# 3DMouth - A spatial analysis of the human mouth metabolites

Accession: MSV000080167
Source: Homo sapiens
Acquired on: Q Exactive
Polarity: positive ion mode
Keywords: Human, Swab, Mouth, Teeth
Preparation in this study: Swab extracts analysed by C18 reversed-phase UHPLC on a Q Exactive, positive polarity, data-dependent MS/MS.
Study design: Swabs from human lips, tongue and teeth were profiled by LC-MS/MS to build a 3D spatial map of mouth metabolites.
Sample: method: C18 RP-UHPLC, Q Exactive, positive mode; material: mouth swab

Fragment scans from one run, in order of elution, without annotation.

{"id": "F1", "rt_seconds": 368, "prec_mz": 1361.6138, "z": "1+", "ms2": [[83.050, 7], [83.086, 1], [89.060, 2], [101.060, 2], [107.071, 2], [111.044, 19], [113.060, 2], [127.075, 5], [129.055, 5], [137.060, 1], [155.070, 100], [156.074, 7], [173.081, 24], [174.084, 2], [175.051, 2], [199.096, 3], [201.066, 2], [217.107, 28], [218.110, 2], [219.076, 32], [220.080, 3], [237.087, 1], [261.133, 6], [263.102, 4], [281.113, 4], [325.139, 5], [347.160, 2], [389.180, 5], [433.207, 10], [434.210, 2], [435.176, 4], [477.232, 1], [605.282, 1], [649.307, 4], [651.275, 1], [865.407, 1]]}

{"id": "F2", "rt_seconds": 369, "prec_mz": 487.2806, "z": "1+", "ms2": [[83.086, 1], [89.060, 1], [95.086, 2], [103.076, 4], [117.091, 2], [121.065, 1], [123.081, 100], [124.084, 10], [135.081, 1], [147.056, 1], [155.070, 2], [163.111, 2], [175.050, 12], [176.054, 1], [189.103, 1], [193.061, 57], [194.064, 6], [233.092, 2], [297.123, 14], [298.126, 3], [315.133, 27], [316.137, 5], [355.165, 2], [371.196, 2], [411.227, 31], [412.230, 10], [413.235, 1], [447.347, 2]]}

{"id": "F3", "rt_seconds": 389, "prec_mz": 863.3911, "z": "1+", "ms2": [[83.050, 8], [83.086, 1], [89.024, 1], [89.060, 2], [101.060, 2], [103.076, 4], [107.070, 1], [111.044, 20], [112.048, 2], [113.060, 2], [127.075, 4], [129.055, 5], [137.060, 2], [149.071, 7], [155.070, 100], [156.074, 12], [157.075, 1], [173.081, 24], [174.084, 3], [175.087, 2], [193.097, 4], [199.096, 3], [208.101, 2], [217.107, 24], [218.110, 4], [219.076, 6], [220.080, 2], [259.107, 3], [261.133, 3], [345.154, 1], [365.171, 2], [389.180, 5], [390.183, 1], [433.206, 5], [434.209, 2]]}

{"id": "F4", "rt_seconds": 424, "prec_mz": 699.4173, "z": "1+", "ms2": [[87.045, 3], [89.060, 11], [91.058, 5], [95.016, 6], [103.076, 72], [104.079, 5], [111.044, 6], [117.091, 2], [129.055, 2], [133.086, 7], [144.066, 2], [145.068, 3], [147.047, 6], [147.102, 13], [149.071, 2], [155.070, 21], [156.074, 2], [173.081, 7], [191.074, 2], [193.097, 2], [208.101, 3], [216.087, 2], [217.107, 8], [219.076, 4], [259.106, 2], [285.009, 2], [342.995, 2], [344.975, 3], [359.028, 18], [360.028, 6], [361.026, 3], [447.347, 2], [551.355, 5], [552.361, 2], [613.312, 2], [699.419, 100]]}

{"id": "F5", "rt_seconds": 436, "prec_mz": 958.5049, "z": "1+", "ms2": [[83.050, 9], [87.045, 3], [89.060, 9], [95.016, 4], [101.060, 3], [103.076, 69], [104.079, 3], [111.044, 23], [127.075, 5], [129.055, 5], [133.086, 4], [147.047, 5], [147.101, 13], [155.070, 100], [156.074, 8], [173.081, 26], [199.096, 3], [208.102, 5], [217.107, 23], [219.076, 5], [261.133, 5], [268.978, 5], [283.030, 16], [284.031, 4], [285.009, 19], [286.010, 4], [297.046, 70], [298.046, 19], [299.044, 5], [301.040, 4], [303.019, 4], [309.044, 3], [316.151, 3], [341.071, 3], [389.180, 5], [433.207, 7]]}

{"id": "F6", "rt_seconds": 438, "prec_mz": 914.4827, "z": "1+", "ms2": [[83.050, 5], [87.045, 3], [89.060, 10], [95.016, 4], [103.076, 95], [104.079, 5], [111.044, 15], [127.075, 3], [129.055, 4], [133.069, 3], [133.086, 6], [147.047, 7], [147.102, 21], [149.071, 3], [155.070, 54], [156.074, 4], [173.081, 16], [193.097, 3], [208.101, 3], [217.107, 13], [219.076, 3], [268.978, 6], [283.030, 21], [284.030, 6], [285.009, 22], [285.045, 3], [286.009, 6], [297.046, 100], [298.046, 27], [299.043, 7], [301.041, 8], [303.019, 4], [309.046, 5], [341.071, 4], [433.207, 5], [447.346, 3]]}

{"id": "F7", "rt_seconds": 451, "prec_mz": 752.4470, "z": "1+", "ms2": [[87.045, 4], [89.060, 13], [91.058, 4], [95.016, 3], [103.076, 100], [104.079, 5], [111.044, 2], [115.076, 5], [117.091, 4], [133.086, 7], [147.047, 11], [147.102, 26], [148.105, 1], [155.070, 4], [159.101, 4], [163.060, 1], [167.055, 2], [169.035, 2], [173.081, 1], [177.112, 1], [181.071, 3], [191.073, 4], [193.071, 2], [195.050, 2], [207.087, 5], [217.107, 1], [221.084, 7], [222.085, 2], [235.099, 2], [239.095, 32], [240.095, 7], [241.092, 2], [251.113, 4], [263.112, 3], [265.111, 1], [752.446, 5]]}

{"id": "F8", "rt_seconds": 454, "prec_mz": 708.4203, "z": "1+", "ms2": [[87.045, 4], [89.060, 9], [91.058, 3], [95.016, 3], [103.076, 100], [104.079, 5], [115.076, 4], [117.091, 3], [133.086, 5], [147.047, 11], [147.102, 24], [148.105, 2], [149.045, 1], [155.070, 3], [159.101, 4], [163.060, 1], [167.055, 2], [169.035, 1], [177.112, 1], [181.071, 4], [191.073, 5], [193.071, 2], [195.051, 2], [207.087, 5], [219.089, 1], [221.084, 7], [222.085, 2], [235.099, 2], [239.095, 28], [240.095, 6], [241.092, 2], [251.113, 5], [263.112, 3], [265.110, 1], [447.347, 1], [708.419, 6]]}

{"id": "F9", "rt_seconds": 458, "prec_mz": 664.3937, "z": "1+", "ms2": [[87.045, 3], [89.060, 8], [91.058, 3], [95.016, 3], [103.076, 100], [104.079, 5], [115.076, 4], [117.091, 2], [133.086, 4], [147.047, 13], [147.102, 22], [148.049, 1], [148.105, 2], [155.070, 3], [159.102, 4], [163.060, 2], [165.058, 1], [167.056, 2], [169.035, 1], [181.071, 4], [191.073, 5], [193.071, 2], [195.051, 1], [207.087, 6], [219.088, 1], [221.084, 5], [222.084, 1], [235.099, 2], [239.095, 27], [240.095, 6], [241.092, 2], [251.113, 5], [263.112, 3], [265.110, 1], [295.138, 2], [664.393, 6]]}

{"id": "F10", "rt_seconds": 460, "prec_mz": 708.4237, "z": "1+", "ms2": [[87.045, 4], [89.060, 14], [91.058, 3], [95.016, 4], [103.076, 100], [104.079, 6], [111.044, 2], [115.076, 4], [117.091, 4], [133.086, 8], [147.047, 10], [147.102, 24], [148.105, 2], [155.070, 7], [159.102, 3], [167.055, 2], [173.081, 3], [181.071, 2], [191.073, 4], [193.071, 2], [195.051, 2], [207.087, 4], [217.107, 3], [221.084, 5], [235.100, 2], [239.095, 23], [240.095, 5], [251.113, 3], [281.051, 2], [283.025, 2], [299.061, 27], [300.062, 22], [301.059, 14], [302.060, 2], [447.347, 3], [708.422, 5]]}

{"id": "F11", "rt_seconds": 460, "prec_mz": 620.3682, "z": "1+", "ms2": [[77.006, 1], [87.045, 3], [89.060, 7], [91.058, 3], [95.016, 3], [103.076, 100], [104.079, 5], [115.076, 4], [117.091, 2], [133.086, 4], [147.047, 11], [147.102, 27], [148.105, 2], [149.044, 1], [159.102, 4], [163.060, 2], [167.055, 2], [169.035, 1], [181.071, 6], [191.073, 5], [193.071, 2], [195.050, 2], [207.087, 10], [208.087, 2], [219.088, 2], [221.084, 5], [235.099, 2], [239.095, 23], [240.096, 5], [241.092, 1], [251.113, 9], [252.114, 2], [263.112, 4], [295.139, 2], [447.347, 1], [620.367, 6]]}

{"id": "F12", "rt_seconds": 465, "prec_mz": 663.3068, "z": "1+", "ms2": [[87.045, 3], [89.060, 14], [91.058, 4], [95.016, 3], [103.076, 67], [104.079, 2], [111.044, 2], [115.076, 2], [117.091, 2], [133.086, 8], [147.047, 7], [147.102, 16], [149.071, 2], [155.070, 4], [173.081, 2], [177.112, 2], [191.073, 2], [193.097, 2], [207.087, 2], [217.107, 1], [221.084, 4], [225.043, 2], [239.095, 22], [240.096, 2], [251.112, 2], [281.050, 6], [282.052, 2], [283.029, 7], [284.030, 2], [285.006, 2], [299.062, 100], [300.062, 30], [301.059, 11], [309.278, 2], [447.347, 3], [663.312, 1]]}

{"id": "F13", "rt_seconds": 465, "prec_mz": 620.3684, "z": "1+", "ms2": [[87.045, 3], [89.060, 8], [91.058, 3], [95.016, 3], [103.076, 100], [104.079, 5], [115.076, 3], [117.091, 1], [133.086, 4], [147.047, 10], [147.102, 25], [148.105, 1], [159.102, 4], [163.060, 3], [167.056, 2], [169.035, 1], [181.071, 6], [191.073, 4], [193.071, 2], [195.050, 2], [207.087, 9], [208.087, 2], [219.089, 1], [221.084, 5], [235.100, 2], [239.095, 23], [240.096, 5], [241.091, 1], [251.113, 8], [252.114, 1], [263.113, 3], [295.138, 1], [299.061, 3], [300.062, 2], [309.279, 1], [620.367, 5]]}

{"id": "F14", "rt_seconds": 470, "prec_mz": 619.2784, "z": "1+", "ms2": [[87.045, 3], [89.060, 15], [91.058, 6], [95.016, 5], [103.076, 57], [104.079, 2], [117.091, 1], [133.086, 7], [145.068, 2], [147.047, 7], [147.101, 12], [155.070, 2], [177.112, 2], [181.071, 1], [191.073, 2], [193.097, 2], [195.050, 1], [207.087, 2], [221.084, 4], [225.042, 2], [239.095, 21], [240.095, 2], [251.112, 2], [266.999, 1], [281.051, 7], [282.052, 2], [283.029, 7], [284.030, 2], [285.007, 2], [299.061, 100], [300.062, 31], [301.059, 11], [309.279, 5], [359.029, 2], [447.347, 2], [619.287, 2]]}

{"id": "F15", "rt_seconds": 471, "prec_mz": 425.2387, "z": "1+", "ms2": [[87.045, 2], [89.061, 4], [95.017, 2], [98.986, 2], [103.076, 100], [104.080, 5], [123.093, 3], [147.049, 2], [147.101, 15], [149.047, 3], [163.060, 9], [167.058, 9], [169.037, 4], [181.071, 22], [182.072, 4], [193.074, 2], [207.087, 14], [208.091, 3], [225.046, 2], [251.117, 2], [263.116, 1]]}

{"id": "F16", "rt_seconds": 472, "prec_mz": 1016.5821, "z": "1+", "ms2": [[83.050, 2], [87.045, 3], [89.060, 4], [95.016, 3], [103.076, 100], [104.079, 5], [111.044, 3], [115.076, 3], [117.093, 2], [133.086, 3], [147.047, 6], [147.102, 26], [149.073, 1], [155.070, 14], [156.076, 1], [159.102, 2], [163.060, 2], [167.056, 2], [169.037, 1], [173.081, 4], [181.071, 6], [191.073, 4], [193.072, 2], [195.053, 2], [207.087, 9], [217.107, 3], [225.043, 9], [227.022, 3], [251.058, 2], [251.113, 6], [263.114, 3], [307.268, 1], [311.104, 1], [433.215, 1], [447.347, 2], [541.371, 1]]}

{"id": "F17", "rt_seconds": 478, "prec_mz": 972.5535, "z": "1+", "ms2": [[87.045, 3], [89.060, 5], [91.058, 2], [95.016, 3], [103.076, 100], [104.079, 5], [111.044, 4], [115.076, 2], [117.093, 2], [123.093, 2], [133.086, 3], [147.047, 6], [147.102, 27], [148.105, 2], [149.071, 2], [155.070, 17], [156.074, 2], [159.102, 2], [163.061, 2], [167.055, 2], [173.081, 4], [181.071, 6], [191.076, 2], [195.051, 2], [207.087, 9], [208.105, 1], [217.107, 5], [225.043, 7], [227.022, 2], [251.058, 2], [251.112, 5], [263.113, 2], [307.263, 2], [311.099, 2], [447.345, 2], [972.549, 5]]}

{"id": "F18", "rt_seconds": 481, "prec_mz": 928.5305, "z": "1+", "ms2": [[87.045, 3], [89.060, 5], [91.058, 1], [95.016, 3], [103.076, 100], [104.079, 5], [111.044, 4], [115.077, 2], [117.091, 2], [123.092, 2], [133.086, 3], [147.047, 5], [147.102, 26], [148.105, 2], [155.070, 12], [156.074, 1], [159.102, 2], [163.063, 2], [167.055, 2], [173.081, 4], [181.071, 6], [191.076, 2], [195.050, 2], [207.087, 8], [208.087, 1], [217.110, 3], [225.043, 7], [226.044, 1], [227.025, 2], [251.059, 2], [251.113, 5], [263.114, 2], [307.263, 5], [387.338, 1], [447.347, 2], [541.362, 2]]}

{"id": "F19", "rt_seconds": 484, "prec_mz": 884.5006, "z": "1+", "ms2": [[81.070, 3], [83.049, 2], [87.045, 3], [89.060, 7], [91.058, 2], [95.016, 3], [95.086, 3], [103.076, 100], [104.079, 5], [109.101, 1], [111.044, 5], [115.076, 2], [117.091, 2], [123.092, 3], [133.086, 4], [147.047, 4], [147.102, 25], [148.105, 2], [149.071, 3], [155.070, 14], [156.074, 2], [163.060, 2], [167.055, 2], [173.081, 5], [181.071, 6], [191.074, 2], [193.097, 2], [207.087, 8], [217.107, 4], [219.075, 2], [225.043, 6], [227.022, 2], [251.113, 5], [307.263, 10], [308.265, 2], [447.347, 2]]}

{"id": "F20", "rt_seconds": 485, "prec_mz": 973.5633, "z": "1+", "ms2": [[83.051, 4], [87.045, 3], [89.060, 11], [91.058, 4], [95.016, 6], [103.076, 90], [104.079, 6], [111.044, 9], [117.092, 3], [123.093, 2], [129.056, 3], [133.086, 6], [147.047, 5], [147.102, 16], [149.073, 3], [155.070, 33], [156.076, 2], [173.081, 11], [191.076, 2], [193.100, 3], [217.107, 8], [219.080, 4], [225.046, 6], [227.025, 3], [285.014, 3], [299.066, 3], [309.285, 2], [311.102, 2], [359.033, 2], [433.214, 3], [447.356, 3], [453.316, 2], [543.250, 2], [561.250, 7], [562.261, 2], [973.560, 100]]}

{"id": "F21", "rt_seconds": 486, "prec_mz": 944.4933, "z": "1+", "ms2": [[83.050, 2], [87.045, 4], [89.060, 14], [91.058, 11], [95.016, 6], [103.076, 100], [104.080, 5], [107.053, 8], [111.044, 5], [117.092, 3], [129.056, 2], [133.068, 3], [133.086, 7], [147.047, 6], [147.102, 21], [149.071, 3], [155.070, 20], [173.081, 5], [177.114, 2], [193.100, 2], [195.053, 2], [217.107, 6], [219.076, 3], [268.983, 2], [270.320, 8], [282.999, 2], [285.010, 7], [309.279, 7], [359.028, 9], [360.035, 2], [371.065, 38], [372.065, 13], [373.062, 4], [383.073, 4], [447.356, 3], [457.342, 3]]}

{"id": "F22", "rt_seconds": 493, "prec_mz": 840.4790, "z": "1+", "ms2": [[87.045, 3], [89.060, 12], [91.058, 4], [95.016, 4], [95.086, 2], [103.076, 100], [104.079, 5], [111.044, 5], [115.077, 2], [123.092, 3], [133.086, 8], [147.049, 5], [147.102, 24], [149.071, 4], [155.070, 17], [156.076, 2], [173.081, 5], [177.113, 2], [181.071, 4], [191.074, 2], [193.097, 2], [207.087, 4], [217.107, 5], [219.080, 3], [225.043, 8], [227.025, 2], [251.113, 3], [285.014, 2], [307.263, 4], [309.278, 3], [311.097, 4], [387.337, 2], [447.346, 2], [453.345, 10], [454.348, 6], [457.342, 7]]}

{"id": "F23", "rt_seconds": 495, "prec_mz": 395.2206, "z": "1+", "ms2": [[103.076, 14], [116.973, 37], [116.986, 24], [131.000, 20], [143.000, 13], [145.016, 22], [157.016, 14], [158.995, 29], [167.036, 12], [170.995, 16], [173.011, 58], [174.992, 74], [175.008, 16], [176.988, 21], [177.008, 45], [179.003, 12], [181.052, 16], [185.011, 21], [187.029, 20], [189.006, 85], [191.004, 23], [191.024, 22], [195.068, 15], [199.027, 17], [203.021, 27], [209.083, 18], [213.042, 12], [313.167, 27], [331.178, 100], [332.181, 24], [333.173, 34], [349.188, 81], [350.191, 17], [351.184, 29], [367.199, 24], [369.195, 9]]}

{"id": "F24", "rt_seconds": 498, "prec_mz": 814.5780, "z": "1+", "ms2": [[83.050, 2], [87.045, 4], [89.060, 47], [91.058, 2], [95.016, 3], [103.076, 100], [104.079, 6], [111.044, 5], [123.092, 3], [133.086, 37], [147.049, 3], [147.102, 34], [148.107, 3], [149.071, 9], [155.070, 12], [173.081, 5], [175.051, 3], [177.112, 11], [184.073, 5], [193.097, 7], [217.107, 5], [219.080, 3], [221.139, 2], [297.279, 4], [309.279, 7], [310.288, 2], [341.216, 3], [385.243, 20], [386.246, 4], [413.315, 7], [414.326, 2], [447.348, 2], [457.342, 49], [458.345, 16], [533.308, 3], [797.553, 2]]}

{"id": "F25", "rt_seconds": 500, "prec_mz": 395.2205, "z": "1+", "ms2": [[103.076, 26], [116.972, 35], [116.986, 24], [118.969, 10], [131.000, 22], [143.002, 13], [145.018, 21], [157.016, 12], [158.995, 31], [167.037, 14], [170.997, 15], [173.011, 61], [174.992, 70], [175.008, 16], [176.988, 21], [177.008, 44], [179.003, 12], [181.052, 17], [185.011, 17], [187.029, 17], [189.006, 84], [191.004, 23], [191.024, 18], [195.071, 15], [199.026, 16], [203.021, 27], [209.083, 21], [313.168, 23], [331.178, 100], [332.180, 26], [333.173, 35], [349.188, 86], [350.191, 24], [351.184, 29], [367.198, 27], [369.203, 9]]}

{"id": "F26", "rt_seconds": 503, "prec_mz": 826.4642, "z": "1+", "ms2": [[87.045, 5], [89.060, 11], [91.058, 6], [95.016, 4], [103.076, 100], [104.079, 5], [115.075, 4], [117.091, 4], [133.086, 6], [147.047, 9], [147.101, 26], [148.105, 2], [149.071, 2], [155.070, 4], [159.102, 4], [165.058, 2], [167.055, 2], [169.034, 2], [181.071, 2], [191.073, 4], [193.097, 2], [195.050, 3], [207.087, 2], [225.043, 34], [226.043, 6], [227.022, 6], [237.079, 6], [241.074, 2], [249.079, 3], [251.112, 2], [255.090, 2], [295.103, 3], [309.278, 7], [313.114, 3], [447.346, 2], [826.464, 4]]}

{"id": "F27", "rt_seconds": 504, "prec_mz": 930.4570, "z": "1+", "ms2": [[87.045, 4], [89.060, 20], [91.058, 50], [92.057, 2], [93.037, 2], [95.016, 5], [103.076, 89], [104.079, 5], [111.044, 4], [117.091, 4], [133.086, 11], [147.047, 4], [147.101, 22], [149.071, 2], [155.070, 12], [173.080, 4], [177.112, 3], [217.107, 4], [219.076, 2], [225.043, 2], [268.978, 11], [269.977, 3], [285.009, 57], [286.010, 14], [287.008, 4], [299.061, 3], [303.019, 10], [304.019, 2], [309.279, 6], [355.069, 100], [356.070, 36], [357.067, 12], [373.080, 16], [374.081, 6], [447.345, 2], [930.446, 3]]}

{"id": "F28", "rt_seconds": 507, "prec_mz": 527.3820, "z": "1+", "ms2": [[89.060, 4], [95.016, 4], [103.076, 16], [123.091, 2], [133.085, 2], [147.047, 5], [147.102, 3], [255.231, 4], [383.303, 20], [384.307, 5], [427.293, 92], [428.238, 1], [428.296, 28], [429.305, 3], [486.405, 6], [527.382, 100]]}

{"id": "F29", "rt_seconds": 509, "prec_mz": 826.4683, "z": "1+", "ms2": [[87.045, 4], [89.060, 15], [91.058, 8], [95.016, 5], [103.076, 100], [104.079, 5], [115.076, 4], [117.091, 4], [123.092, 2], [133.086, 8], [147.047, 10], [147.102, 26], [149.071, 2], [155.070, 4], [159.101, 3], [167.055, 2], [181.071, 2], [191.073, 4], [193.097, 5], [195.050, 3], [207.087, 2], [225.043, 28], [226.043, 5], [227.022, 5], [237.079, 4], [249.079, 3], [255.089, 2], [285.009, 3], [295.103, 3], [309.278, 19], [313.113, 3], [355.070, 4], [356.070, 3], [357.067, 2], [447.347, 2], [826.467, 4]]}

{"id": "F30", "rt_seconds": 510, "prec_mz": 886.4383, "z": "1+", "ms2": [[83.086, 3], [87.045, 4], [89.060, 19], [91.058, 36], [95.016, 4], [95.086, 3], [97.102, 2], [103.076, 100], [104.079, 5], [109.101, 2], [111.044, 4], [117.091, 4], [133.086, 12], [147.047, 4], [147.102, 25], [149.071, 2], [155.070, 14], [173.081, 4], [177.112, 3], [217.106, 4], [219.076, 2], [268.978, 7], [285.009, 39], [286.009, 10], [287.008, 3], [299.062, 4], [303.020, 7], [309.278, 70], [310.282, 13], [355.070, 79], [356.070, 27], [357.067, 8], [373.080, 12], [374.080, 4], [447.347, 4], [886.427, 2]]}
